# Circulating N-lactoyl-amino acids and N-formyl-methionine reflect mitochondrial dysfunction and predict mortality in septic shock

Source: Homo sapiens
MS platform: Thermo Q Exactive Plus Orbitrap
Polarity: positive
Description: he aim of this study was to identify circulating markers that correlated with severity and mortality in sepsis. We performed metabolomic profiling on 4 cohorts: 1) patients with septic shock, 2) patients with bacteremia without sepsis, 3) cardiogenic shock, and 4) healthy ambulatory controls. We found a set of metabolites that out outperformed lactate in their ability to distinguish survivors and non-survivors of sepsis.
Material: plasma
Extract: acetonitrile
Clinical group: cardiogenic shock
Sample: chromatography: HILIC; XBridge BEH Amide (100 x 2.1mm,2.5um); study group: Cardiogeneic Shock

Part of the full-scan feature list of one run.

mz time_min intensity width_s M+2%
141.999 3.64 8.1e4 10 -
225.123 3.64 8.0e4 7 -
111.044 3.64 8.0e4 16 -
366.549 3.64 6.5e4 10 -
254.102 3.64 5.8e4 5 -
265.981 3.64 5.8e4 6 -
549.065 3.64 5.6e4 15 -
137.060 3.64 4.7e4 17 -
500.053 3.64 4.5e4 19 -
228.160 3.64 3.9e4 12 -
71.037 3.64 3.8e4 20 -
158.154 3.66 1.0e6 6 -
393.050 3.66 9.5e5 16 -
179.041 3.66 9.1e5 20 -
707.076 3.66 5.4e5 23 -
554.057 3.66 4.2e5 22 38
389.056 3.66 4.1e5 21 -
332.243 3.66 3.2e5 9 -
199.083 3.66 3.2e5 11 -
148.043 3.66 2.4e5 6 -
445.054 3.66 1.6e5 12 -
289.041 3.66 1.5e5 20 -
447.051 3.66 1.2e5 15 -
230.046 3.66 1.1e5 23 -
341.045 3.66 1.1e5 20 -
505.048 3.66 1.1e5 15 -
630.421 3.66 1.0e5 9 -
656.069 3.66 1.0e5 25 -
157.072 3.66 9.7e4 11 -
418.553 3.66 8.8e4 9 -
301.139 3.66 8.2e4 7 -
383.331 3.66 7.9e4 6 -
311.548 3.66 6.2e4 12 -
364.552 3.66 5.6e4 15 -
267.979 3.66 5.4e4 9 -
562.298 3.66 5.0e4 10 -
553.558 3.66 4.8e4 16 -
713.566 3.66 4.8e4 14 -
394.047 3.66 4.5e4 7 -
611.053 3.66 4.3e4 17 -
343.041 3.66 4.2e4 14 -
821.070 3.66 4.2e4 11 -
310.550 3.66 4.2e4 12 -
207.113 3.66 4.1e4 7 -
342.044 3.69 1.0e6 20 -
499.056 3.69 1.0e6 15 -
391.053 3.69 1.0e6 20 -
177.043 3.69 9.2e5 20 -
501.053 3.69 8.2e5 14 -
497.059 3.69 8.2e5 15 -
100.051 3.69 7.9e5 10 -
285.047 3.69 7.8e5 17 -
91.054 3.69 7.4e5 5 -
84.044 3.69 7.3e5 6 -
442.059 3.69 6.1e5 21 -
248.092 3.69 6.0e5 5 -
319.165 3.69 5.4e5 9 -
552.060 3.69 5.3e5 15 -
395.047 3.69 5.0e5 20 -
287.044 3.69 4.9e5 17 -
450.048 3.69 4.7e5 15 -
283.050 3.69 4.7e5 17 -
129.066 3.69 4.7e5 9 -
190.098 3.69 4.6e5 5 -
147.076 3.69 4.4e5 6 -
304.129 3.69 4.3e5 6 -
553.058 3.69 4.2e5 14 -
247.108 3.69 3.9e5 5 -
503.051 3.69 3.6e5 15 -
721.055 3.69 3.5e5 16 -
79.228 3.69 3.0e5 16 -
495.062 3.69 2.8e5 15 -
551.062 3.69 2.7e5 16 -
181.038 3.69 2.7e5 21 -
550.062 3.69 2.6e5 14 -
79.006 3.69 2.4e5 16 -
136.076 3.69 2.3e5 6 -
79.450 3.69 2.3e5 16 -
339.048 3.69 2.2e5 16 -
605.062 3.69 2.1e5 15 88
658.066 3.69 1.8e5 16 -
266.115 3.69 1.7e5 6 -
660.063 3.69 1.6e5 25 -
397.044 3.69 1.6e5 20 -
412.306 3.69 1.4e5 5 -
232.043 3.69 1.4e5 22 -
113.107 3.69 1.3e5 6 -
452.045 3.69 1.3e5 15 -
609.055 3.69 1.2e5 21 -
79.672 3.69 1.2e5 16 -
78.784 3.69 1.1e5 16 -
337.051 3.69 1.0e5 15 -
872.076 3.69 1.0e5 19 -
171.076 3.69 9.8e4 9 -
98.071 3.69 9.5e4 41 -
873.075 3.69 9.1e4 29 -
603.065 3.69 8.8e4 22 -
723.052 3.69 8.7e4 26 -
417.555 3.69 8.3e4 12 -
419.552 3.69 8.2e4 12 -
271.227 3.69 8.1e4 15 -
312.547 3.69 7.7e4 15 -
871.077 3.69 7.4e4 21 -
173.071 3.69 7.4e4 11 -
664.057 3.69 6.9e4 15 -
234.040 3.69 6.7e4 19 -
392.051 3.69 6.3e4 20 -
443.057 3.69 5.8e4 17 -
604.063 3.69 5.6e4 11 -
715.090 3.69 5.4e4 15 -
316.096 3.69 5.2e4 9 -
498.056 3.69 5.2e4 6 -
554.557 3.69 4.8e4 11 -
502.050 3.69 4.5e4 7 -
79.894 3.69 4.3e4 15 -
715.128 3.69 4.1e4 15 -
551.560 3.69 3.9e4 10 -
299.258 3.69 3.8e4 9 -
74.096 3.71 7.8e5 9 -
127.050 3.71 5.2e5 9 19
344.041 3.71 2.6e5 20 -
128.045 3.71 2.2e5 10 -
159.076 3.71 1.9e5 10 -
335.124 3.71 1.8e5 5 -
496.163 3.71 1.8e5 5 -
124.039 3.71 1.7e5 20 -
874.073 3.71 1.1e5 15 64
319.129 3.71 9.6e4 6 -
126.022 3.71 8.8e4 6 -
108.081 3.71 7.9e4 10 -
167.107 3.71 7.6e4 10 -
118.050 3.71 7.1e4 11 -
449.047 3.71 7.0e4 14 -
235.108 3.71 6.6e4 12 -
302.122 3.71 5.9e4 12 -
93.065 3.71 5.6e4 22 -
420.550 3.71 5.3e4 21 -
140.046 3.71 5.3e4 9 -
145.061 3.71 4.7e4 13 -
323.171 3.71 4.1e4 15 -
196.067 3.71 4.1e4 17 -
71.060 3.71 4.0e4 33 -
313.085 3.73 6.4e5 5 -
239.091 3.73 5.3e5 6 -
188.128 3.73 4.3e5 5 -
190.107 3.73 3.7e5 5 -
114.055 3.73 3.2e5 16 -
76.039 3.73 2.9e5 12 -
181.072 3.73 2.9e5 11 -
142.123 3.73 2.8e5 6 -
146.081 3.73 2.6e5 5 -
204.087 3.73 2.2e5 6 -
141.066 3.73 2.1e5 11 -
456.332 3.73 2.0e5 6 -
160.097 3.73 2.0e5 5 -
172.097 3.73 1.9e5 7 -
167.070 3.73 1.8e5 5 -
203.048 3.73 1.7e5 4 -
209.081 3.73 1.6e5 5 -
157.061 3.73 1.2e5 6 -
138.055 3.73 1.2e5 17 -
155.056 3.73 1.1e5 5 -
100.039 3.73 1.1e5 15 -
153.091 3.73 1.1e5 6 -
272.186 3.73 1.1e5 10 -
98.060 3.73 1.0e5 16 -
155.045 3.73 1.0e5 6 -
500.285 3.73 9.4e4 5 -
90.055 3.73 8.4e4 17 -
217.107 3.73 8.4e4 9 -
168.066 3.73 7.8e4 9 -
198.062 3.73 7.8e4 5 -
257.102 3.73 7.4e4 6 -
125.096 3.73 7.3e4 6 -
174.076 3.73 6.8e4 9 -
173.081 3.73 6.6e4 7 -
145.032 3.73 6.3e4 16 -
101.107 3.73 6.1e4 5 -
131.082 3.73 5.8e4 12 -
471.176 3.73 5.8e4 5 -
154.050 3.73 5.2e4 15 -
596.250 3.73 4.7e4 5 -
185.117 3.73 4.7e4 11 -
253.216 3.73 4.6e4 12 -
202.107 3.73 4.4e4 25 -
119.126 3.73 4.3e4 22 -
81.034 3.73 4.1e4 15 -
161.092 3.73 4.0e4 9 -
195.102 3.73 3.9e4 10 -
151.075 3.73 3.7e4 19 -
193.122 3.73 3.7e4 21 -
144.066 3.75 7.3e5 12 -
125.071 3.75 5.8e5 12 -
123.055 3.75 4.8e5 11 -
182.048 3.75 3.7e5 4 -
113.060 3.75 3.5e5 5 -
137.071 3.75 2.4e5 29 -
153.041 3.75 2.4e5 9 -
255.098 3.75 2.1e5 4 -
170.970 3.75 2.1e5 9 -
